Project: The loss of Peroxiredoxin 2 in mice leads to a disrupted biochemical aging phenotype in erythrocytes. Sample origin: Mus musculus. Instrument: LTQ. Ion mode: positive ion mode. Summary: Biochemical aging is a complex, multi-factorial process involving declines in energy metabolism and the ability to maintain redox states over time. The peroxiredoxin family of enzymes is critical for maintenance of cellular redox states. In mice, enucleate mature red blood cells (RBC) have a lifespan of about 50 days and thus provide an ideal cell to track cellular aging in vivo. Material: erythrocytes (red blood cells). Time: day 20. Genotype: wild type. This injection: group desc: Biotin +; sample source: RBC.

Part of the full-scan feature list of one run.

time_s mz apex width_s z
317 322.3 1.8e5 2 -
317 313.1 1.7e5 2 1
317 372.0 1.3e5 2 1
317 435.6 3.9e5 3 1
317 863.0 2.3e5 4 1
317 335.2 1.9e5 2 -
317 857.3 1.8e5 4 1
317 747.4 1.4e5 2 1
317 329.1 1.1e5 2 -
317 481.9 1.1e5 5 1
317 419.1 1.1e6 5 1
317 858.9 4.8e5 3 1
317 289.9 2.3e5 2 -
317 273.2 9.9e4 4 -
318 279.0 9.6e5 2 1
318 337.9 2.6e5 2 -
318 853.5 2.5e5 4 1
318 718.9 2.1e5 1 1
318 301.2 2.0e5 2 -
318 295.4 1.5e5 2 1
318 857.6 1.3e5 4 -
318 834.9 1.1e5 6 -
318 376.1 1.1e5 3 -
318 713.2 1.0e5 4 -
318 713.8 1.0e5 2 1
318 477.9 2.3e5 5 -
318 852.6 1.6e5 4 -
318 386.1 1.2e5 2 -
318 728.7 1.1e5 3 1
319 274.0 8.8e5 2 1
319 257.2 3.8e5 2 1
319 311.3 2.3e5 2 1
319 399.2 2.1e5 2 -
319 458.1 1.2e5 2 -
319 434.3 1.1e5 6 -
319 435.3 3.5e5 2 -
319 305.4 1.4e5 2 -
319 200.2 1.7e5 2 -
319 792.3 1.1e5 13 -
319 858.4 1.1e5 7 -
320 102.2 4.8e5 24 -
320 522.7 9.5e4 2 1
321 750.3 9.9e4 10 -
321 400.1 7.6e5 2 -
321 405.3 2.4e5 2 1
321 381.2 9.6e4 4 -
321 290.0 2.4e5 2 -
321 383.2 1.0e5 3 -
322 396.1 1.1e6 3 1
322 401.3 4.0e5 4 1
322 394.5 1.3e5 4 -
323 304.1 2.7e5 2 -
323 288.0 2.2e5 2 1
323 344.1 1.9e5 3 -
323 302.1 1.7e5 2 -
323 380.1 1.7e5 2 -
323 382.2 1.1e5 5 -
323 520.1 6.7e5 2 1
323 525.4 2.9e5 2 -
324 214.3 3.4e5 2 1
324 348.2 1.1e5 2 1
325 811.1 3.0e5 2 1
325 804.6 1.9e5 2 -
325 768.4 1.2e5 6 1
325 824.5 1.1e5 2 -
325 375.3 9.3e4 2 -
325 380.2 3.2e5 2 -
325 805.4 2.3e5 2 1
325 477.4 1.9e5 2 -
325 410.3 1.1e5 9 -
325 472.2 4.4e5 2 1
325 400.1 2.0e5 2 -
326 526.1 1.8e6 1 1
326 548.3 2.2e5 1 1
326 444.0 1.3e5 3 -
326 302.1 1.2e5 2 -
326 470.2 3.7e5 2 1
326 544.3 3.3e5 2 1
326 438.3 1.1e5 2 -
326 475.4 1.0e5 2 -
326 502.1 2.4e6 2 1
326 524.3 3.5e5 2 -
326 450.2 1.4e5 2 1
327 520.3 5.2e5 2 -
327 542.3 1.5e5 2 1
327 456.2 1.1e5 2 -
327 478.1 2.4e5 2 1
327 431.3 1.5e5 3 1
327 722.3 1.4e5 2 1
327 654.0 1.3e5 2 -
327 553.9 1.1e5 2 -
328 426.1 4.8e5 3 1
328 634.3 2.6e5 2 -
328 678.3 1.6e5 2 1
328 811.5 1.5e5 2 -
328 411.2 1.4e5 3 -
328 810.6 1.1e5 2 -
328 814.4 1.1e5 2 -
328 727.5 9.9e4 2 -
328 458.2 8.3e5 2 1
328 414.2 8.1e5 2 1
328 382.2 4.3e5 1 1
328 528.2 3.7e5 1 1
328 590.4 2.7e5 2 1
328 551.4 1.4e5 2 -
328 530.2 1.3e5 1 -
328 595.5 1.0e5 2 1
328 463.3 3.7e5 2 1
328 546.3 3.0e5 2 1
328 507.4 2.3e5 2 1
328 318.1 1.8e5 3 -
328 160.9 1.2e5 34 -
328 375.3 1.1e5 2 -
329 307.0 1.4e6 2 1
329 365.9 4.3e5 2 1
329 828.6 4.3e5 1 1
329 329.3 4.0e5 2 1
329 322.9 2.5e5 2 -
329 850.4 1.7e5 2 1
329 370.2 1.5e5 2 1
329 628.6 9.8e4 2 -
329 852.4 9.7e4 2 1
329 470.1 8.7e5 1 1
329 323.5 3.1e5 3 -
329 475.4 1.4e5 1 -
329 413.5 1.2e5 3 -
329 394.4 1.4e5 5 -
330 500.1 9.6e4 2 1
330 302.1 1.0e5 2 -
330 303.2 9.8e4 2 -
331 496.3 4.2e5 2 1
331 425.4 2.2e5 2 -
331 420.2 1.9e5 2 1
331 518.3 1.5e5 2 -
331 472.2 1.0e5 2 -
331 428.2 6.9e5 3 1
331 454.1 2.7e5 2 1
332 362.0 4.0e5 3 1
332 433.3 1.9e5 3 -
332 345.1 1.3e5 3 -
332 825.9 1.3e5 3 -
332 361.4 1.0e5 3 -
332 811.0 4.8e5 2 -
332 417.4 2.7e5 2 1
332 522.4 1.9e5 2 -
332 805.2 1.9e5 2 -
332 826.5 1.5e5 2 -
332 804.8 1.5e5 4 -
332 824.3 1.5e5 3 -
332 411.9 1.3e5 5 -
332 367.4 1.2e5 4 -
332 813.3 1.1e5 5 -
332 823.6 9.7e4 4 -
333 530.2 1.2e6 2 1
333 480.2 7.9e5 2 1
333 816.5 3.9e5 2 1
333 544.3 3.9e5 2 -
333 837.6 3.6e5 2 1
333 680.0 2.6e5 3 1
333 815.5 2.5e5 3 -
333 198.9 1.9e5 31 -
333 834.5 1.8e5 2 1
333 552.3 1.7e5 2 1
333 332.1 1.6e5 2 -
333 502.3 1.6e5 2 -
333 663.3 1.4e5 3 1
333 685.5 9.7e4 2 1
333 756.5 1.5e6 2 1
333 518.3 7.3e5 2 1
333 464.1 4.6e5 2 1
333 832.4 3.0e5 2 1
333 469.4 2.3e5 2 -
333 768.5 2.1e5 2 1
333 356.2 1.7e5 3 1
333 391.1 1.4e5 17 -
333 243.3 1.0e5 2 1
333 496.3 7.5e5 2 1
334 340.2 1.6e5 2 -
334 292.1 1.1e5 2 -
334 336.2 9.6e4 3 -
334 442.1 2.1e6 2 1
334 447.4 2.7e5 2 1
334 346.1 1.1e5 3 1
334 484.0 1.1e5 2 -
334 810.6 1.1e5 6 1
336 734.5 1.8e6 6 1
336 806.4 1.4e5 5 1
337 703.4 2.7e5 5 1
338 439.2 7.0e5 2 1
338 731.5 1.2e5 6 1
338 891.9 1.0e5 2 -
338 456.1 8.4e6 2 1
338 461.4 1.1e6 2 1
338 497.9 2.3e5 2 1
338 897.3 1.9e5 2 -
340 752.6 1.4e5 2 -
340 330.1 1.6e5 2 1
342 394.5 1.3e5 8 -
342 811.0 2.2e5 2 1
342 411.7 1.3e5 3 1
